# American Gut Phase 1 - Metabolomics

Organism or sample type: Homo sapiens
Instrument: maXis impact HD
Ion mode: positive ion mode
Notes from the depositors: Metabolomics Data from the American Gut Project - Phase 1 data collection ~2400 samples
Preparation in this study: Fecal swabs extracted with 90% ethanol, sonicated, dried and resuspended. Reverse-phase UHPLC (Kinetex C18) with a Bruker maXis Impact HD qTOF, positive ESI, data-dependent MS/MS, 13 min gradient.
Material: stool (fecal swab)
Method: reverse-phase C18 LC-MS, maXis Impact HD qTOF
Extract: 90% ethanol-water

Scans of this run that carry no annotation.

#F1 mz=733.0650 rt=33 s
(644.0098, 35); (640.9913, 20); (623.0309, 27); (622.0256, 100); (621.9615, 22); (602.0175, 20); (562.9931, 17); (488.7444, 14); (416.9684, 14); (377.1953, 15); (377.0173, 84); (376.6794, 21); (375.0162, 15); (264.9865, 22); (199.0908, 14); (149.0099, 53); (115.0328, 14); (115.0029, 18).

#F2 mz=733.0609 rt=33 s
(644.0091, 54); (623.0298, 10); (622.0303, 100); (582.0220, 16); (510.8273, 10); (397.9252, 8); (397.0285, 10); (386.0222, 29); (382.0981, 11); (377.0200, 14); (376.7675, 8); (351.0150, 10); (330.2712, 9); (290.9389, 9); (223.0439, 8); (149.0124, 12); (131.0022, 26); (98.9760, 8).

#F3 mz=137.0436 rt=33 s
(137.0461, 100); (121.0579, 4); (119.0362, 23); (110.0940, 4).

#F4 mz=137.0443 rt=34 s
(137.0461, 100); (126.0426, 11); (125.9645, 12); (125.0185, 8); (122.0367, 14); (112.9904, 5); (104.0286, 18); (95.0108, 6).

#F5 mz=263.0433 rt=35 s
(263.0398, 12); (246.1338, 100); (228.1258, 52); (227.9248, 6); (218.1367, 14); (210.1147, 10); (207.0179, 12); (201.1326, 10); (200.1303, 66); (187.9898, 8); (182.1128, 14); (164.1033, 6); (152.9853, 6); (144.1053, 6); (140.1073, 6); (131.0558, 14); (128.1057, 9); (114.0307, 6).

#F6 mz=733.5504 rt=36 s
(657.6305, 8); (644.0120, 31); (643.0298, 7); (623.0284, 16); (622.0270, 100); (602.0410, 9); (566.5165, 8); (562.0140, 7); (540.0190, 11); (477.9824, 13); (377.0238, 19); (376.3385, 7); (358.0080, 8); (332.0285, 7); (196.8586, 7); (167.0208, 10); (149.0128, 14); (131.0025, 14).

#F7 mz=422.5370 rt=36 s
(405.1661, 26); (386.0263, 47); (377.0177, 100); (376.9510, 28); (376.7449, 35); (373.9530, 28); (371.2980, 42); (355.9531, 28); (288.9373, 29); (227.9248, 27); (213.0954, 26); (206.9829, 44); (167.0228, 34); (155.8493, 39); (141.0760, 38); (138.0502, 39); (130.9998, 44); (86.9756, 27).

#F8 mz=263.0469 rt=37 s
(261.1294, 9); (246.1353, 100); (241.9186, 7); (228.1247, 52); (201.1285, 6); (200.1272, 72); (191.0851, 5); (182.1158, 14); (171.0894, 5); (166.1247, 8); (166.0732, 13); (134.0724, 7); (132.0952, 6); (131.0634, 21); (126.0559, 5); (89.9600, 6); (87.0299, 7); (86.0970, 13).

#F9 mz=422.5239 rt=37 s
(395.9650, 35); (386.0250, 36); (378.3914, 41); (377.0166, 76); (376.4014, 31); (376.3737, 40); (372.9734, 36); (348.9879, 36); (335.1649, 32); (329.0534, 34); (287.9454, 30); (276.0593, 33); (237.9147, 40); (167.0133, 36); (149.0132, 100); (131.0007, 93); (92.9832, 34); (82.9795, 41).

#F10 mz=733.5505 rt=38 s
(697.9937, 7); (645.0170, 12); (644.0201, 40); (623.0331, 11); (622.0299, 100); (621.9529, 10); (621.6519, 10); (610.9363, 6); (539.9977, 16); (386.0218, 11); (377.0172, 40); (338.0339, 7); (269.9288, 6); (268.9162, 7); (224.0493, 6); (182.0799, 7); (167.0219, 19); (149.0152, 19).

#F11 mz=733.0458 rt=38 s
(645.0202, 9); (644.0093, 42); (641.5075, 12); (641.0063, 16); (624.0522, 9); (622.0275, 100); (540.0058, 8); (466.9655, 8); (423.0666, 11); (423.0287, 9); (422.8001, 9); (409.4548, 9); (386.0225, 10); (377.0228, 28); (376.7361, 11); (149.0107, 28); (130.9969, 13); (115.0416, 9).

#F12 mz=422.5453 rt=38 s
(415.9677, 27); (401.2792, 33); (397.0211, 44); (393.2447, 24); (377.0288, 91); (364.0454, 30); (355.1581, 32); (339.1906, 28); (274.0532, 34); (251.9276, 33); (243.9388, 28); (235.8582, 41); (221.0832, 26); (206.9600, 26); (199.0107, 27); (194.9673, 23); (167.0217, 100); (117.0933, 37).

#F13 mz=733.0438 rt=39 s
(660.8036, 15); (644.0318, 22); (623.0225, 38); (622.0268, 100); (602.0245, 26); (582.0166, 17); (540.0072, 17); (523.0507, 15); (413.9852, 18); (386.0241, 29); (377.0155, 95); (376.9710, 15); (275.0742, 14); (223.0467, 15); (194.8852, 16); (149.0125, 35); (133.0054, 14); (131.0020, 17).

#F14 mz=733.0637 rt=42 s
(679.9611, 12); (645.0140, 38); (644.0107, 57); (643.9647, 19); (623.0244, 26); (622.0269, 100); (540.0018, 12); (511.0532, 14); (405.0605, 13); (397.0259, 12); (386.0121, 12); (385.9707, 12); (377.0154, 57); (376.7858, 13); (376.7455, 18); (207.9478, 13); (149.0100, 35); (131.0020, 21).

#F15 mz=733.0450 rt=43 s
(644.9971, 7); (644.0251, 17); (643.9934, 14); (631.9370, 8); (623.0116, 20); (622.0273, 100); (602.0210, 29); (561.8502, 10); (540.0035, 21); (477.9930, 8); (386.0317, 11); (377.0152, 33); (360.0828, 7); (276.9906, 9); (187.0356, 8); (167.0187, 9); (149.0134, 17); (131.0002, 24).

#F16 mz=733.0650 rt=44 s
(655.3834, 7); (645.0081, 7); (644.0112, 41); (642.5023, 6); (641.0051, 11); (623.0523, 9); (622.0304, 100); (621.9678, 6); (540.0101, 6); (469.7599, 7); (448.3080, 6); (388.8111, 8); (386.0199, 6); (381.1801, 7); (380.1821, 9); (377.0158, 21); (374.4214, 6); (347.7040, 6).

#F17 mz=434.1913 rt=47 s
(434.1931, 100); (416.1701, 7); (397.1419, 11); (388.0326, 11); (386.0182, 10); (374.1225, 7); (370.0894, 7); (334.0049, 8); (332.2099, 10); (323.9568, 7); (313.9961, 10); (306.1274, 8); (272.1399, 9); (257.1955, 10); (247.0642, 7); (200.9648, 11); (198.1583, 9); (151.0271, 9).

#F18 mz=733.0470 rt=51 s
(644.0082, 88); (643.8672, 10); (623.0189, 11); (622.0225, 100); (562.0032, 12); (540.0165, 12); (524.5662, 10); (386.0245, 21); (385.0740, 8); (377.0174, 30); (376.7362, 11); (376.3984, 10); (279.6983, 9); (274.9284, 10); (242.0080, 11); (167.0233, 25); (149.0123, 14); (130.9996, 23).

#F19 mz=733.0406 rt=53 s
(645.0134, 17); (644.0208, 56); (623.0413, 20); (622.0275, 100); (602.0208, 14); (550.8110, 7); (541.9937, 9); (499.3999, 7); (426.8503, 8); (413.9728, 7); (379.7276, 7); (377.0158, 44); (367.0236, 9); (224.0592, 7); (223.0495, 11); (149.0120, 15); (131.0017, 11); (115.0371, 11).

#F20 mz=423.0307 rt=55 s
(397.0341, 48); (393.9727, 36); (377.0262, 45); (376.6869, 65); (375.1128, 42); (322.9198, 33); (266.9357, 36); (247.9346, 48); (245.9353, 32); (241.0920, 40); (183.9594, 33); (169.0311, 40); (168.0235, 33); (167.0251, 100); (149.0135, 97); (137.0231, 34); (131.0042, 62); (125.9924, 51).

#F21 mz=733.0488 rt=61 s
(644.0104, 78); (643.9453, 11); (623.0198, 51); (622.0276, 100); (602.0223, 14); (521.9938, 19); (490.1118, 11); (478.9839, 11); (475.9942, 18); (455.9653, 11); (386.0198, 58); (378.1963, 14); (377.0207, 71); (344.0112, 13); (276.7241, 11); (150.0161, 12); (149.0116, 39); (130.9982, 14).

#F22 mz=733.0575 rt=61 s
(699.0059, 8); (645.0008, 9); (644.0095, 84); (641.0004, 17); (622.0286, 100); (606.0333, 8); (540.0201, 15); (456.8308, 7); (401.0255, 8); (393.9654, 9); (387.9452, 11); (387.0186, 8); (377.0151, 51); (376.7238, 16); (167.0225, 18); (149.0112, 29); (131.0028, 22); (115.0360, 21).

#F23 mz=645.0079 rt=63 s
(645.0122, 100); (622.0370, 24); (602.0204, 17); (582.0231, 18); (578.7489, 16); (509.4740, 15); (505.9572, 11); (487.5401, 17); (478.7746, 11); (477.1398, 11); (454.9862, 13); (419.9377, 18); (405.2557, 10); (352.8646, 10); (304.8860, 10); (294.0856, 12); (285.9138, 11); (136.0630, 15).

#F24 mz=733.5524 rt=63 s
(663.3000, 7); (644.0157, 29); (623.0453, 17); (622.0308, 100); (602.0220, 16); (581.9996, 12); (562.0106, 9); (540.0072, 10); (397.0331, 12); (386.0251, 21); (378.0323, 9); (377.0145, 26); (305.9858, 7); (265.9453, 7); (171.0110, 9); (167.0293, 8); (149.0130, 21); (130.9993, 20).

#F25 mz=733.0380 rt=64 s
(645.0198, 8); (644.9434, 7); (644.0145, 42); (641.0553, 8); (639.0713, 8); (623.0207, 20); (622.0300, 100); (603.0242, 12); (602.0229, 19); (546.8331, 7); (422.5070, 8); (387.9938, 8); (377.0214, 74); (309.9976, 8); (182.9663, 7); (167.0202, 7); (149.0132, 31); (131.0025, 23).

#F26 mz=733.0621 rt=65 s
(684.1181, 8); (650.4539, 9); (645.0193, 9); (644.0042, 66); (641.0084, 19); (623.0325, 9); (622.0301, 100); (602.0372, 13); (540.0359, 9); (539.9965, 23); (386.0308, 20); (377.0155, 41); (376.4111, 8); (223.0514, 7); (167.0200, 15); (149.0103, 44); (131.0005, 23); (113.0187, 9).

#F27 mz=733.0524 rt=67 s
(706.0097, 6); (644.0150, 50); (641.4897, 9); (640.0194, 6); (624.0206, 6); (623.0098, 7); (622.0302, 100); (602.0175, 16); (398.9120, 7); (393.0922, 7); (386.0283, 24); (377.0172, 41); (376.9184, 6); (376.7338, 13); (349.1917, 9); (150.0167, 7); (149.0107, 15); (131.0006, 11).

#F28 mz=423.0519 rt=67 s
(382.2812, 41); (381.2402, 49); (377.0158, 99); (376.7498, 53); (359.9730, 50); (353.9425, 47); (331.9512, 46); (328.9989, 43); (307.0913, 38); (293.9860, 51); (269.9341, 41); (246.9251, 84); (244.9495, 38); (168.0217, 38); (167.0237, 84); (149.0160, 85); (131.0010, 100); (98.9725, 40).

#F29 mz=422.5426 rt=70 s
(397.9860, 24); (393.9692, 40); (377.0231, 100); (376.6956, 40); (376.2707, 28); (361.2869, 24); (361.0216, 22); (348.4238, 24); (342.1856, 35); (301.0073, 34); (250.8179, 32); (204.9727, 24); (185.0423, 23); (149.0135, 71); (131.0564, 24); (131.0040, 40); (112.9929, 24); (100.9897, 38).

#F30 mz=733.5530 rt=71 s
(644.0157, 33); (641.0101, 8); (623.0287, 22); (622.0260, 100); (602.0203, 14); (582.0087, 9); (557.8181, 10); (516.8674, 8); (477.9901, 13); (423.0557, 8); (382.2787, 7); (378.0249, 11); (377.0204, 40); (376.7776, 11); (322.8586, 8); (297.9783, 8); (149.0114, 30); (131.0016, 13).

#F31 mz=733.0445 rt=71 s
(697.9776, 18); (679.9949, 18); (650.0214, 12); (645.0248, 11); (644.0142, 83); (640.9954, 11); (622.0315, 100); (602.0194, 17); (541.8772, 11); (494.8100, 12); (477.9977, 15); (377.0152, 87); (311.9431, 16); (167.0321, 14); (151.0073, 15); (150.0121, 21); (149.0127, 22); (131.0040, 24).

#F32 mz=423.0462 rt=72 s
(381.1847, 23); (377.0201, 100); (374.0149, 18); (363.9049, 21); (350.9416, 22); (329.9977, 34); (327.9613, 31); (288.9196, 22); (248.9114, 26); (246.9255, 23); (245.9313, 17); (243.9485, 19); (221.0326, 17); (169.0247, 26); (167.0224, 52); (166.9958, 37); (149.0120, 92); (131.0023, 52).

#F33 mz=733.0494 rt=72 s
(644.0068, 72); (641.5025, 14); (641.0009, 17); (623.0210, 11); (622.0297, 100); (602.0229, 28); (593.5345, 9); (573.9354, 8); (568.9470, 10); (540.0124, 11); (479.9851, 13); (446.3078, 8); (423.0360, 14); (386.0275, 13); (377.0182, 21); (311.9390, 12); (192.0801, 10); (149.0089, 31).

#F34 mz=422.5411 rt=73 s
(386.0266, 25); (380.9064, 21); (378.0011, 19); (377.0105, 100); (289.9470, 22); (288.0137, 23); (267.9393, 19); (255.8839, 38); (252.9227, 19); (229.9218, 30); (227.2050, 18); (208.0527, 18); (185.0032, 18); (183.9633, 18); (167.0232, 30); (166.9923, 23); (149.0130, 84); (131.0007, 34).

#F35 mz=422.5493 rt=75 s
(397.9829, 25); (331.1851, 21); (319.0034, 20); (312.9449, 23); (297.9980, 20); (289.9388, 49); (287.9533, 23); (285.9686, 27); (249.0982, 26); (247.9350, 29); (246.9381, 24); (245.9382, 20); (244.9430, 29); (229.9173, 26); (212.9209, 23); (167.0246, 39); (148.9933, 24); (131.0017, 100).

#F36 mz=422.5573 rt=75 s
(398.9121, 17); (386.0231, 18); (378.7276, 21); (377.0193, 22); (376.7411, 23); (356.1791, 29); (350.4106, 19); (337.9898, 20); (331.9562, 17); (292.3334, 19); (201.0244, 17); (185.9476, 17); (184.0762, 17); (167.0190, 33); (166.0533, 20); (149.0112, 31); (131.0022, 100); (112.9922, 41).

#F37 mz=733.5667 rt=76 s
(644.0076, 78); (623.0262, 23); (622.0303, 100); (602.0179, 27); (590.7738, 10); (457.9945, 14); (436.1919, 9); (386.0233, 23); (378.0290, 11); (377.0802, 11); (377.0190, 54); (376.6571, 11); (376.4452, 19); (344.0494, 16); (328.7500, 10); (297.8637, 11); (149.0137, 55); (131.0021, 46).

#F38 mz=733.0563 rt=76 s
(645.0250, 9); (644.0100, 55); (643.9341, 12); (641.0079, 21); (623.0370, 12); (622.0283, 100); (602.0209, 9); (558.0253, 8); (540.0012, 20); (386.0246, 12); (377.2277, 7); (377.0176, 38); (362.9165, 9); (223.0356, 8); (167.0224, 15); (149.0143, 37); (144.0346, 12); (131.0001, 20).

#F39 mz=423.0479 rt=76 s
(397.0258, 43); (394.2518, 29); (386.3889, 40); (385.4522, 23); (377.2408, 25); (377.0138, 35); (375.7919, 41); (367.9427, 23); (277.9973, 25); (248.9159, 37); (241.0625, 23); (227.9128, 29); (185.9436, 24); (185.0306, 24); (167.0220, 100); (166.9872, 28); (149.0113, 87); (131.0014, 47).

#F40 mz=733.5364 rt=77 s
(644.0135, 55); (643.9524, 9); (637.9581, 8); (623.0269, 13); (622.0269, 100); (602.0192, 19); (541.0104, 7); (418.7230, 8); (397.0321, 8); (393.9661, 7); (386.0219, 19); (378.0225, 8); (377.0157, 29); (376.3672, 7); (353.7638, 7); (185.0317, 14); (149.0100, 17); (131.0004, 29).

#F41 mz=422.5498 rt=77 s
(407.8659, 22); (336.9541, 17); (289.9373, 28); (270.0066, 25); (258.9783, 16); (255.1275, 16); (244.0747, 20); (243.9332, 18); (238.9412, 18); (230.0164, 16); (205.9252, 20); (167.0277, 25); (161.9811, 18); (150.9977, 25); (149.0113, 100); (130.9999, 45); (100.9916, 18); (89.0605, 18).

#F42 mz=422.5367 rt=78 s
(418.9726, 12); (386.0210, 24); (377.0212, 28); (376.7214, 12); (375.7580, 13); (359.2058, 25); (353.1698, 14); (303.8714, 11); (298.9817, 15); (263.9447, 11); (262.9543, 17); (228.9099, 12); (226.9117, 10); (167.0214, 15); (149.0111, 100); (135.1137, 12); (131.0043, 62); (120.0810, 17).

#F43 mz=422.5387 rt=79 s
(397.0263, 32); (390.6832, 21); (388.0211, 27); (386.0483, 21); (386.0183, 41); (377.0181, 100); (376.7908, 28); (363.4302, 25); (343.1495, 20); (317.9323, 23); (311.9498, 21); (279.1738, 25); (223.0505, 23); (187.0277, 21); (167.0231, 26); (149.0132, 86); (131.0023, 44); (87.0406, 27).

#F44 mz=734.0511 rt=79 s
(645.0191, 10); (644.0031, 35); (623.0308, 21); (622.0279, 100); (603.0181, 7); (602.0277, 14); (539.9961, 10); (508.3804, 7); (508.0615, 8); (488.9643, 8); (386.0109, 11); (377.0196, 27); (376.7435, 9); (257.9123, 11); (167.0261, 12); (149.0109, 41); (131.0001, 22); (112.9927, 7).

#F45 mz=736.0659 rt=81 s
(645.0137, 24); (644.0100, 91); (623.0485, 14); (623.0204, 14); (622.0280, 100); (602.0324, 31); (511.6568, 11); (428.0436, 12); (423.0403, 16); (386.0221, 22); (382.0093, 11); (377.0209, 47); (351.9556, 12); (329.9719, 10); (265.9391, 11); (167.0251, 42); (149.0114, 19); (131.0016, 22).

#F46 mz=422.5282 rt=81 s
(387.0230, 23); (377.0177, 49); (330.0675, 22); (326.9845, 24); (317.9950, 22); (291.9359, 18); (245.9373, 26); (228.9790, 30); (212.9151, 18); (208.0964, 21); (188.0329, 19); (167.0259, 100); (152.0143, 18); (149.0107, 88); (137.0148, 21); (132.0033, 29); (130.9992, 37); (112.9912, 27).

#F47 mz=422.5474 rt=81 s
(386.0184, 32); (384.0428, 39); (378.1896, 48); (377.0235, 35); (351.9637, 38); (349.9189, 34); (333.9200, 43); (329.9785, 45); (324.8251, 48); (317.7232, 45); (309.9483, 46); (267.7283, 37); (264.9362, 35); (250.9408, 32); (223.0492, 66); (150.0184, 45); (149.0117, 100); (131.0013, 71).

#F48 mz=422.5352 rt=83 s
(377.2411, 32); (377.0188, 100); (349.9664, 41); (317.0096, 38); (312.8091, 32); (295.8732, 56); (283.1832, 37); (272.9231, 41); (262.1093, 35); (250.9266, 33); (227.1111, 38); (167.0262, 60); (163.0199, 37); (151.0084, 32); (149.0087, 94); (132.0034, 49); (112.9895, 36); (110.0710, 38).

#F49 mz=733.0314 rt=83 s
(644.0043, 27); (637.0098, 6); (623.0192, 7); (622.0276, 100); (602.0220, 7); (562.0029, 5); (558.1676, 5); (558.0160, 5); (539.9995, 12); (423.0512, 8); (397.0305, 5); (386.0171, 4); (377.2447, 4); (377.0184, 25); (231.9821, 5); (171.0119, 5); (149.0136, 20); (131.0024, 6).

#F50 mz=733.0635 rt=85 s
(705.9169, 11); (644.0157, 42); (623.0491, 14); (622.0278, 100); (602.0043, 27); (582.0260, 13); (539.9979, 19); (455.9812, 12); (423.0635, 14); (422.5102, 13); (377.0589, 11); (377.0201, 80); (376.7460, 12); (361.3039, 16); (344.8700, 11); (269.8036, 12); (167.0233, 34); (149.0084, 15).

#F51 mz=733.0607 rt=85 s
(644.0555, 16); (644.0090, 36); (640.9921, 10); (623.0315, 18); (622.0303, 100); (602.0422, 13); (540.0115, 10); (469.8854, 12); (455.9759, 9); (416.9547, 11); (381.4306, 10); (377.0194, 63); (333.9556, 9); (305.9486, 9); (225.0044, 9); (167.0246, 14); (131.0022, 15); (115.0328, 12).

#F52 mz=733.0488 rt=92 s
(644.0080, 30); (622.0248, 100); (621.9698, 9); (602.0220, 14); (518.0562, 8); (455.9769, 11); (446.7551, 10); (428.7575, 10); (386.0186, 10); (378.8962, 12); (377.1750, 9); (376.9729, 8); (376.8322, 8); (376.7384, 9); (267.9610, 10); (245.9385, 12); (167.0231, 16); (149.0103, 20).

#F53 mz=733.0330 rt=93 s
(644.0111, 69); (641.1113, 9); (641.0115, 19); (623.0258, 20); (622.9155, 9); (622.0284, 100); (602.0188, 21); (582.0139, 14); (413.9732, 10); (377.0166, 52); (358.0087, 8); (329.9586, 10); (290.9258, 8); (205.9829, 8); (180.0153, 9); (149.0121, 36); (131.0018, 30); (115.0367, 11).

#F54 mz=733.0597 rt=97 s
(646.0199, 9); (644.0104, 28); (643.9500, 13); (623.0319, 33); (622.0350, 100); (619.7942, 11); (602.0210, 27); (599.7921, 10); (560.5523, 11); (558.0053, 11); (433.9727, 10); (399.1061, 9); (386.0258, 33); (381.2539, 8); (377.0193, 47); (185.9789, 8); (167.0165, 11); (112.9898, 15).

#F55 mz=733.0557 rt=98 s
(643.9954, 33); (623.0280, 23); (622.0245, 100); (621.9605, 13); (602.0141, 18); (540.0049, 25); (521.9890, 8); (471.0485, 7); (377.0184, 55); (376.9072, 9); (376.7610, 21); (376.3991, 8); (358.0124, 7); (245.9371, 7); (226.9279, 9); (167.0230, 12); (149.0069, 9); (130.9987, 22).

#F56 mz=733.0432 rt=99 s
(644.0140, 61); (641.0164, 23); (623.0372, 9); (622.0258, 100); (602.0168, 13); (582.0179, 9); (540.0005, 8); (477.9875, 8); (456.0024, 8); (416.0278, 8); (386.0233, 21); (377.0160, 39); (285.1372, 7); (167.0214, 17); (149.0108, 30); (131.0027, 13); (115.0325, 10); (113.1059, 10).

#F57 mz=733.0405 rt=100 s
(645.0087, 16); (644.0116, 77); (623.0513, 14); (622.0294, 100); (602.0457, 12); (562.0212, 14); (539.9948, 17); (519.9927, 14); (397.0314, 16); (386.0281, 15); (377.0183, 61); (351.1808, 14); (190.0068, 13); (185.0309, 12); (177.1515, 14); (167.0229, 20); (149.0132, 31); (131.0021, 14).

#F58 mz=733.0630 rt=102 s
(663.8520, 9); (645.0247, 25); (644.0132, 77); (641.0057, 12); (622.0291, 100); (602.0168, 19); (539.9424, 10); (477.9865, 11); (386.0246, 10); (377.0174, 48); (376.4648, 19); (371.0309, 11); (352.4303, 12); (326.9712, 11); (223.0523, 12); (167.0215, 26); (149.0117, 63); (131.0019, 15).

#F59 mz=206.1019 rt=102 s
(189.0671, 15); (188.0704, 100); (188.0407, 4); (178.0894, 6); (170.0599, 7); (161.0787, 3); (160.0404, 5); (159.0919, 12); (155.0609, 5); (149.0488, 5); (147.0658, 6); (146.0596, 45); (144.0783, 15); (132.0820, 4); (118.0638, 14); (117.0717, 5); (117.0524, 5); (115.0521, 4).

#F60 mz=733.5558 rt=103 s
(680.0571, 10); (679.9933, 10); (644.0114, 47); (640.9891, 18); (622.0330, 100); (582.0167, 12); (559.5073, 9); (540.0167, 14); (397.0128, 15); (386.0253, 19); (377.0171, 88); (331.9568, 13); (291.9447, 9); (287.9473, 11); (167.0272, 24); (149.0115, 12); (131.0002, 20); (100.9805, 9).
